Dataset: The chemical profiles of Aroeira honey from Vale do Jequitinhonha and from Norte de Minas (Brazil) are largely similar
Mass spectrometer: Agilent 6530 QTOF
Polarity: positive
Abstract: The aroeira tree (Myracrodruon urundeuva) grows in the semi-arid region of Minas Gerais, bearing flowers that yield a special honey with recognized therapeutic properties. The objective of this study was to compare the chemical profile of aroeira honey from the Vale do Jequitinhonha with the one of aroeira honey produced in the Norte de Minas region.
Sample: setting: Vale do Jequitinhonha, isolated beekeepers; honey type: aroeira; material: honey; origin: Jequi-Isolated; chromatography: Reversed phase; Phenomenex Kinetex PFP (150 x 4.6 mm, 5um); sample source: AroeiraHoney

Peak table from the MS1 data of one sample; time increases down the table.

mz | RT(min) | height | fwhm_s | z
330.109 | 2.57 | 1.2e3 | 4 | -
277.053 | 2.57 | 1.2e3 | 3 | -
1172.353 | 2.57 | 1.2e3 | 7 | 1
244.940 | 2.57 | 1.1e3 | 5 | -
1018.296 | 2.57 | 1.0e3 | 4 | -
200.046 | 2.58 | 3.8e3 | 5 | -
420.162 | 2.58 | 3.5e3 | 3 | -
703.195 | 2.58 | 3.4e3 | 5 | 2
157.009 | 2.58 | 3.3e3 | 4 | -
1019.311 | 2.58 | 3.2e3 | 7 | 2
129.065 | 2.58 | 3.1e3 | 3 | -
687.209 | 2.58 | 2.9e3 | 3 | -
277.001 | 2.58 | 2.9e3 | 4 | -
1100.340 | 2.58 | 2.7e3 | 8 | 2
259.040 | 2.58 | 2.5e3 | 6 | -
337.109 | 2.58 | 2.2e3 | 5 | -
210.077 | 2.58 | 2.1e3 | 2 | -
302.135 | 2.58 | 1.9e3 | 7 | -
686.703 | 2.58 | 1.8e3 | 7 | -
687.722 | 2.58 | 1.8e3 | 3 | -
369.032 | 2.58 | 1.7e3 | 3 | -
205.057 | 2.58 | 1.5e3 | 4 | -
234.990 | 2.58 | 1.3e3 | 2 | -
198.971 | 2.58 | 1.3e3 | 4 | -
387.041 | 2.58 | 1.2e3 | 4 | -
369.080 | 2.58 | 1.2e3 | 4 | -
180.066 | 2.58 | 1.2e3 | 4 | -
1262.390 | 2.58 | 1.1e3 | 7 | 2
1254.388 | 2.58 | 9.3e2 | 4 | -
232.127 | 2.59 | 3.2e3 | 8 | -
460.160 | 2.59 | 3.0e3 | 3 | -
946.273 | 2.59 | 2.3e3 | 9 | 1
414.152 | 2.59 | 2.1e3 | 3 | -
930.295 | 2.59 | 1.6e3 | 9 | 1
379.120 | 2.59 | 1.4e3 | 4 | -
548.155 | 2.59 | 1.2e3 | 4 | -
1011.822 | 2.59 | 1.0e3 | 7 | -
947.781 | 2.59 | 1.0e3 | 3 | -
775.716 | 2.59 | 1.0e3 | 4 | -
1108.320 | 2.59 | 9.4e2 | 8 | 2
777.739 | 2.60 | 3.8e3 | 8 | -
511.144 | 2.60 | 2.9e3 | 3 | -
1175.370 | 2.60 | 2.2e3 | 9 | 1
767.732 | 2.60 | 1.6e3 | 6 | -
1181.362 | 2.60 | 1.5e3 | 8 | 2
1352.921 | 2.60 | 1.3e3 | 8 | -
505.200 | 2.60 | 1.2e3 | 4 | -
529.254 | 2.60 | 1.0e3 | 4 | -
546.136 | 2.60 | 1.0e3 | 5 | -
1108.335 | 2.60 | 9.5e2 | 4 | -
1288.889 | 2.61 | 2.5e3 | 5 | -
1337.423 | 2.61 | 1.5e3 | 8 | -
1027.303 | 2.61 | 1.4e3 | 9 | 2
1433.945 | 2.61 | 1.1e3 | 5 | -
106.066 | 2.61 | 1.0e3 | 3 | -
1037.808 | 2.61 | 3.8e3 | 5 | -
1281.404 | 2.61 | 3.1e3 | 5 | -
1272.407 | 2.61 | 1.9e3 | 6 | 1
577.177 | 2.61 | 1.1e3 | 2 | -
458.187 | 2.62 | 3.5e3 | 4 | -
649.219 | 2.62 | 1.4e3 | 3 | -
168.075 | 2.62 | 1.2e3 | 3 | -
1481.463 | 2.62 | 1.1e3 | 3 | -
1643.512 | 2.62 | 1.1e3 | 3 | -
451.146 | 2.63 | 1.1e3 | 5 | -
783.725 | 2.63 | 1.0e3 | 5 | -
1288.389 | 2.64 | 2.6e3 | 5 | 1
1281.907 | 2.64 | 2.0e3 | 5 | -
184.070 | 2.64 | 1.9e3 | 8 | -
729.159 | 2.64 | 1.9e3 | 8 | -
1272.916 | 2.64 | 1.8e3 | 4 | 2
1289.892 | 2.64 | 1.2e3 | 4 | -
711.149 | 2.64 | 1.2e3 | 7 | -
1352.421 | 2.64 | 1.2e3 | 6 | -
1038.809 | 2.64 | 1.1e3 | 5 | -
1532.483 | 2.64 | 9.5e2 | 3 | 2
1038.309 | 2.65 | 2.4e3 | 5 | -
1021.831 | 2.65 | 2.4e3 | 6 | -
649.174 | 2.65 | 1.5e3 | 6 | -
1273.914 | 2.65 | 1.4e3 | 4 | -
1353.932 | 2.65 | 1.1e3 | 6 | 2
644.238 | 2.65 | 9.7e2 | 3 | -
1035.305 | 2.65 | 9.5e2 | 4 | 2
1101.351 | 2.66 | 3.6e3 | 4 | 2
1361.428 | 2.66 | 2.9e3 | 4 | 2
156.077 | 2.66 | 2.6e3 | 10 | -
778.236 | 2.66 | 2.6e3 | 7 | -
1369.915 | 2.66 | 1.6e3 | 4 | -
1182.879 | 2.66 | 1.2e3 | 6 | 2
849.270 | 2.66 | 3.5e3 | 4 | 2
871.250 | 2.66 | 3.1e3 | 4 | 1
549.094 | 2.66 | 2.6e3 | 9 | -
1198.356 | 2.66 | 2.4e3 | 4 | 2
1442.447 | 2.66 | 2.1e3 | 3 | 2
289.049 | 2.66 | 1.8e3 | 5 | -
946.773 | 2.66 | 1.7e3 | 5 | -
549.141 | 2.66 | 1.7e3 | 5 | -
769.751 | 2.66 | 1.5e3 | 8 | -
531.137 | 2.66 | 1.2e3 | 3 | -
613.164 | 2.67 | 3.6e3 | 5 | 2
111.051 | 2.67 | 3.1e3 | 5 | -
597.187 | 2.67 | 2.9e3 | 4 | 2
282.109 | 2.67 | 2.8e3 | 5 | -
414.151 | 2.67 | 2.8e3 | 3 | -
1063.264 | 2.67 | 2.6e3 | 6 | 1
280.093 | 2.67 | 2.2e3 | 9 | -
1271.394 | 2.67 | 1.9e3 | 8 | 2
1182.377 | 2.67 | 1.8e3 | 8 | 1
218.103 | 2.67 | 1.7e3 | 3 | -
423.079 | 2.67 | 1.6e3 | 12 | -
901.208 | 2.67 | 1.5e3 | 15 | -
345.102 | 2.67 | 1.3e3 | 9 | -
114.060 | 2.67 | 1.2e3 | 9 | -
205.082 | 2.67 | 1.1e3 | 10 | -
442.108 | 2.67 | 9.8e2 | 7 | -
1279.884 | 2.67 | 9.7e2 | 6 | -
439.143 | 2.68 | 3.7e3 | 4 | -
508.164 | 2.68 | 3.4e3 | 19 | -
516.661 | 2.68 | 3.3e3 | 6 | 2
686.202 | 2.68 | 3.0e3 | 10 | -
356.146 | 2.68 | 2.9e3 | 10 | -
288.111 | 2.68 | 2.6e3 | 3 | -
409.130 | 2.68 | 2.3e3 | 6 | -
130.051 | 2.68 | 2.3e3 | 5 | -
687.215 | 2.68 | 2.3e3 | 7 | -
254.112 | 2.68 | 2.0e3 | 4 | -
259.089 | 2.68 | 1.9e3 | 8 | -
305.134 | 2.68 | 1.9e3 | 4 | -
511.124 | 2.68 | 1.9e3 | 10 | -
513.123 | 2.68 | 1.8e3 | 3 | -
337.108 | 2.68 | 1.7e3 | 6 | -
469.111 | 2.68 | 1.6e3 | 7 | -
348.129 | 2.68 | 1.5e3 | 5 | -
487.185 | 2.68 | 1.5e3 | 4 | -
407.107 | 2.68 | 1.4e3 | 6 | -
526.148 | 2.68 | 1.3e3 | 9 | -
259.114 | 2.68 | 1.3e3 | 6 | -
266.122 | 2.68 | 1.2e3 | 4 | -
275.993 | 2.68 | 1.0e3 | 7 | -
345.106 | 2.68 | 1.0e3 | 6 | -
499.074 | 2.68 | 9.5e2 | 3 | -
316.113 | 2.69 | 2.9e3 | 5 | -
264.075 | 2.69 | 2.7e3 | 6 | -
298.105 | 2.69 | 2.6e3 | 3 | -
346.111 | 2.69 | 2.5e3 | 2 | -
305.081 | 2.69 | 2.4e3 | 4 | -
277.090 | 2.69 | 2.2e3 | 7 | -
761.230 | 2.69 | 2.1e3 | 3 | -
188.092 | 2.69 | 2.0e3 | 5 | -
398.156 | 2.69 | 2.0e3 | 4 | -
287.125 | 2.69 | 1.9e3 | 3 | -
378.174 | 2.69 | 1.9e3 | 6 | -
525.653 | 2.69 | 1.9e3 | 7 | -
453.117 | 2.69 | 1.6e3 | 3 | -
380.158 | 2.69 | 1.4e3 | 4 | -
704.195 | 2.69 | 1.3e3 | 8 | -
451.612 | 2.69 | 1.3e3 | 9 | -
462.168 | 2.69 | 1.3e3 | 10 | -
236.103 | 2.69 | 1.3e3 | 2 | -
391.282 | 2.69 | 1.2e3 | 5 | -
531.082 | 2.69 | 1.2e3 | 10 | -
659.199 | 2.69 | 1.1e3 | 3 | -
648.235 | 2.69 | 9.9e2 | 2 | -
394.170 | 2.70 | 2.9e3 | 3 | -
439.054 | 2.70 | 2.5e3 | 8 | -
286.128 | 2.70 | 2.4e3 | 3 | -
289.052 | 2.70 | 2.3e3 | 21 | -
434.120 | 2.70 | 2.2e3 | 8 | -
696.211 | 2.70 | 2.1e3 | 7 | -
264.143 | 2.70 | 2.1e3 | 4 | -
396.183 | 2.70 | 1.9e3 | 3 | -
367.167 | 2.70 | 1.7e3 | 5 | -
246.133 | 2.70 | 1.7e3 | 5 | -
428.117 | 2.70 | 1.5e3 | 3 | -
469.064 | 2.70 | 1.3e3 | 9 | -
117.056 | 2.70 | 1.3e3 | 6 | -
721.149 | 2.70 | 1.2e3 | 9 | -
361.080 | 2.70 | 1.2e3 | 11 | -
112.995 | 2.70 | 1.1e3 | 6 | -
450.160 | 2.70 | 1.1e3 | 7 | -
196.096 | 2.70 | 1.1e3 | 4 | -
387.093 | 2.70 | 1.1e3 | 8 | -
470.183 | 2.70 | 1.1e3 | 4 | -
113.022 | 2.70 | 1.0e3 | 3 | -
1145.270 | 2.70 | 1.0e3 | 6 | -
397.043 | 2.71 | 3.6e3 | 11 | -
354.108 | 2.71 | 3.1e3 | 10 | 2
116.047 | 2.71 | 2.9e3 | 3 | -
277.050 | 2.71 | 2.9e3 | 16 | -
664.206 | 2.71 | 2.6e3 | 2 | -
110.068 | 2.71 | 2.5e3 | 17 | -
136.041 | 2.71 | 2.2e3 | 3 | -
379.032 | 2.71 | 1.6e3 | 12 | -
657.071 | 2.71 | 1.6e3 | 16 | -
193.048 | 2.71 | 1.6e3 | 6 | -
308.135 | 2.71 | 1.5e3 | 17 | -
257.055 | 2.71 | 1.4e3 | 6 | -
622.168 | 2.71 | 1.3e3 | 8 | -
293.170 | 2.71 | 1.3e3 | 4 | -
309.012 | 2.71 | 1.2e3 | 12 | -
567.103 | 2.71 | 1.2e3 | 8 | -
396.037 | 2.71 | 1.1e3 | 6 | -
351.069 | 2.71 | 1.1e3 | 6 | -
579.104 | 2.72 | 2.7e3 | 4 | -
245.052 | 2.72 | 2.2e3 | 13 | -
1047.291 | 2.72 | 2.1e3 | 7 | 1
241.029 | 2.72 | 2.1e3 | 23 | -
641.100 | 2.72 | 2.0e3 | 22 | -
283.038 | 2.72 | 1.9e3 | 11 | -
1083.267 | 2.72 | 1.3e3 | 5 | -
369.086 | 2.72 | 1.2e3 | 5 | -
191.541 | 2.72 | 3.3e3 | 8 | -
261.030 | 2.72 | 3.3e3 | 11 | -
319.100 | 2.72 | 2.9e3 | 19 | -
291.040 | 2.72 | 2.6e3 | 20 | -
289.001 | 2.72 | 2.6e3 | 11 | -
370.083 | 2.72 | 2.0e3 | 9 | -
183.049 | 2.72 | 1.9e3 | 5 | -
739.159 | 2.72 | 1.9e3 | 8 | -
211.019 | 2.72 | 1.7e3 | 14 | -
548.149 | 2.72 | 1.6e3 | 15 | -
265.052 | 2.72 | 1.5e3 | 17 | -
200.093 | 2.72 | 1.4e3 | 10 | -
921.217 | 2.72 | 1.1e3 | 8 | -
186.075 | 2.72 | 1.0e3 | 4 | -
295.012 | 2.73 | 2.7e3 | 12 | -
331.061 | 2.73 | 2.6e3 | 17 | -
369.030 | 2.73 | 2.5e3 | 10 | -
146.023 | 2.73 | 2.5e3 | 12 | -
273.071 | 2.73 | 2.4e3 | 11 | -
114.997 | 2.73 | 1.9e3 | 27 | -
271.042 | 2.73 | 1.7e3 | 16 | -
387.041 | 2.73 | 1.7e3 | 18 | -
176.968 | 2.73 | 1.5e3 | 13 | -
215.110 | 2.73 | 1.2e3 | 6 | -
101.023 | 2.73 | 1.2e3 | 18 | -
131.018 | 2.73 | 1.1e3 | 9 | -
180.089 | 2.73 | 1.1e3 | 9 | -
102.999 | 2.73 | 1.0e3 | 3 | -
1085.254 | 2.73 | 9.6e2 | 7 | -
206.977 | 2.73 | 9.5e2 | 5 | -
337.022 | 2.74 | 3.0e3 | 13 | -
307.012 | 2.74 | 3.0e3 | 16 | -
167.022 | 2.74 | 2.8e3 | 16 | -
243.017 | 2.74 | 1.7e3 | 16 | -
532.641 | 2.74 | 1.3e3 | 4 | -
307.101 | 2.74 | 1.2e3 | 4 | -
463.070 | 2.74 | 1.2e3 | 21 | -
273.028 | 2.74 | 1.2e3 | 7 | -
595.073 | 2.74 | 1.2e3 | 14 | -
707.221 | 2.75 | 3.8e3 | 8 | -
321.050 | 2.75 | 2.8e3 | 16 | -
495.019 | 2.75 | 2.5e3 | 18 | -
229.029 | 2.75 | 2.3e3 | 18 | -
140.986 | 2.75 | 2.2e3 | 16 | -
171.024 | 2.75 | 1.9e3 | 9 | -
279.042 | 2.75 | 1.7e3 | 7 | -
211.016 | 2.75 | 1.3e3 | 4 | -
279.001 | 2.75 | 1.2e3 | 8 | -
580.105 | 2.75 | 1.0e3 | 9 | -
219.018 | 2.76 | 3.6e3 | 24 | -
198.969 | 2.76 | 3.6e3 | 19 | -
124.992 | 2.76 | 2.5e3 | 15 | -
301.051 | 2.76 | 1.8e3 | 19 | -
241.945 | 2.76 | 1.8e3 | 17 | -
581.096 | 2.76 | 1.6e3 | 15 | -
234.142 | 2.76 | 1.6e3 | 4 | -
533.152 | 2.76 | 1.5e3 | 7 | -
453.095 | 2.76 | 1.5e3 | 8 | -
311.149 | 2.76 | 1.4e3 | 9 | -
152.024 | 2.76 | 1.4e3 | 11 | -
144.022 | 2.76 | 1.3e3 | 16 | -
123.045 | 2.76 | 1.1e3 | 14 | -
313.053 | 2.76 | 1.1e3 | 8 | -
182.997 | 2.77 | 3.5e3 | 20 | -
433.020 | 2.77 | 3.0e3 | 23 | -
122.097 | 2.77 | 2.6e3 | 3 | -
147.085 | 2.77 | 1.5e3 | 13 | -
175.020 | 2.77 | 1.4e3 | 8 | -
259.083 | 2.77 | 1.2e3 | 4 | -
350.074 | 2.77 | 1.0e3 | 6 | -
187.018 | 2.77 | 3.6e3 | 24 | -
161.027 | 2.77 | 2.4e3 | 16 | -
205.060 | 2.77 | 1.7e3 | 5 | -
585.115 | 2.77 | 1.6e3 | 14 | -
133.049 | 2.77 | 1.4e3 | 6 | -
364.092 | 2.77 | 1.1e3 | 4 | -
377.106 | 2.77 | 1.0e3 | 9 | -
152.986 | 2.78 | 3.0e3 | 23 | -
233.126 | 2.78 | 2.1e3 | 6 | -
265.024 | 2.78 | 2.0e3 | 7 | -
274.130 | 2.78 | 1.8e3 | 6 | -
112.076 | 2.78 | 1.8e3 | 14 | -
116.978 | 2.78 | 1.4e3 | 4 | -
530.158 | 2.78 | 1.4e3 | 9 | -
198.088 | 2.78 | 1.2e3 | 9 | -
129.012 | 2.78 | 1.1e3 | 4 | -
411.093 | 2.78 | 1.1e3 | 4 | -
185.036 | 2.79 | 2.5e3 | 8 | -
101.007 | 2.79 | 2.0e3 | 12 | -
200.546 | 2.79 | 1.7e3 | 17 | -
126.970 | 2.79 | 1.6e3 | 8 | -
759.162 | 2.79 | 1.5e3 | 10 | -
263.565 | 2.79 | 1.2e3 | 11 | -
136.991 | 2.79 | 1.1e3 | 21 | -
156.023 | 2.79 | 1.1e3 | 2 | -
103.039 | 2.79 | 9.9e2 | 5 | -
579.099 | 2.80 | 3.1e3 | 19 | -
249.031 | 2.80 | 2.4e3 | 7 | -
233.122 | 2.80 | 2.4e3 | 10 | -
158.082 | 2.80 | 2.0e3 | 17 | -
230.103 | 2.80 | 1.6e3 | 13 | -
140.060 | 2.80 | 1.5e3 | 2 | -
168.959 | 2.80 | 1.4e3 | 26 | -
257.052 | 2.80 | 1.0e3 | 4 | -
351.065 | 2.80 | 1.0e3 | 5 | -
234.099 | 2.80 | 9.8e2 | 7 | -
340.148 | 2.80 | 9.5e2 | 6 | -
286.093 | 2.81 | 2.6e3 | 15 | -
274.128 | 2.81 | 2.2e3 | 14 | -
199.019 | 2.81 | 2.0e3 | 19 | -
128.986 | 2.81 | 1.7e3 | 8 | -
204.980 | 2.81 | 1.3e3 | 12 | -
577.155 | 2.81 | 1.2e3 | 6 | -
309.053 | 2.81 | 1.1e3 | 6 | -
599.104 | 2.81 | 9.9e2 | 6 | -
691.205 | 2.81 | 9.6e2 | 5 | -
307.061 | 2.82 | 2.5e3 | 16 | -
302.145 | 2.82 | 1.8e3 | 8 | -
465.067 | 2.82 | 1.8e3 | 7 | -
293.144 | 2.82 | 1.7e3 | 8 | -
110.012 | 2.82 | 1.7e3 | 16 | -
397.093 | 2.82 | 1.6e3 | 7 | -
415.103 | 2.82 | 1.6e3 | 6 | -
161.060 | 2.82 | 1.3e3 | 22 | -
319.146 | 2.82 | 1.1e3 | 6 | -
175.015 | 2.82 | 1.0e3 | 3 | -
224.987 | 2.82 | 1.0e3 | 11 | -
139.039 | 2.83 | 3.8e3 | 4 | -
206.044 | 2.83 | 3.1e3 | 6 | -
173.029 | 2.83 | 3.0e3 | 11 | -
215.049 | 2.83 | 2.6e3 | 7 | -
441.180 | 2.83 | 2.3e3 | 13 | -
305.079 | 2.83 | 1.7e3 | 6 | -
261.033 | 2.83 | 1.7e3 | 5 | -
309.047 | 2.83 | 1.5e3 | 4 | -
325.071 | 2.83 | 1.4e3 | 17 | -
374.166 | 2.83 | 1.2e3 | 14 | -
319.063 | 2.83 | 9.5e2 | 7 | -
189.010 | 2.83 | 3.6e3 | 9 | -
125.021 | 2.83 | 2.6e3 | 6 | -
110.050 | 2.83 | 2.4e3 | 5 | -
279.038 | 2.83 | 1.7e3 | 5 | -
277.090 | 2.83 | 1.5e3 | 12 | -
170.034 | 2.83 | 1.4e3 | 4 | -
182.533 | 2.83 | 1.3e3 | 6 | -
114.058 | 2.83 | 1.3e3 | 6 | -
325.020 | 2.83 | 1.2e3 | 12 | -
204.089 | 2.83 | 1.1e3 | 12 | -
337.107 | 2.83 | 1.0e3 | 7 | -
436.060 | 2.83 | 9.4e2 | 5 | -
125.071 | 2.84 | 3.4e3 | 15 | -
305.084 | 2.84 | 2.7e3 | 16 | -
295.061 | 2.84 | 1.8e3 | 10 | -
113.023 | 2.84 | 1.2e3 | 8 | -
218.980 | 2.84 | 1.1e3 | 12 | -
112.998 | 2.84 | 1.1e3 | 10 | -
319.151 | 2.84 | 1.1e3 | 4 | -
188.968 | 2.84 | 1.0e3 | 2 | -
102.998 | 2.84 | 9.9e2 | 18 | -
513.122 | 2.84 | 9.8e2 | 11 | -
174.045 | 2.84 | 9.6e2 | 17 | -
126.948 | 2.85 | 3.6e3 | 28 | -
597.110 | 2.85 | 2.5e3 | 23 | -
272.965 | 2.85 | 2.1e3 | 18 | -
137.017 | 2.85 | 1.4e3 | 18 | -
156.021 | 2.85 | 1.2e3 | 12 | -
117.055 | 2.85 | 1.0e3 | 12 | -
409.132 | 2.86 | 2.1e3 | 13 | -
390.138 | 2.86 | 1.9e3 | 7 | -
130.992 | 2.86 | 1.8e3 | 14 | -
499.152 | 2.86 | 1.2e3 | 8 | -
423.069 | 2.86 | 1.2e3 | 5 | -
231.018 | 2.86 | 1.1e3 | 15 | -
182.964 | 2.86 | 1.1e3 | 7 | -
215.018 | 2.86 | 1.0e3 | 8 | -
174.989 | 2.86 | 9.8e2 | 4 | -
287.125 | 2.86 | 9.6e2 | 13 | -
124.040 | 2.87 | 2.5e3 | 9 | -
417.048 | 2.87 | 1.6e3 | 22 | -
205.065 | 2.87 | 1.6e3 | 14 | -
183.050 | 2.87 | 1.1e3 | 6 | -
245.113 | 2.87 | 1.1e3 | 5 | -
436.064 | 2.87 | 9.7e2 | 3 | -
307.064 | 2.88 | 2.0e3 | 5 | -
273.066 | 2.88 | 1.7e3 | 3 | -
205.060 | 2.88 | 1.5e3 | 4 | -
280.996 | 2.88 | 1.5e3 | 14 | -
319.063 | 2.88 | 1.4e3 | 9 | -
313.050 | 2.88 | 1.1e3 | 6 | -
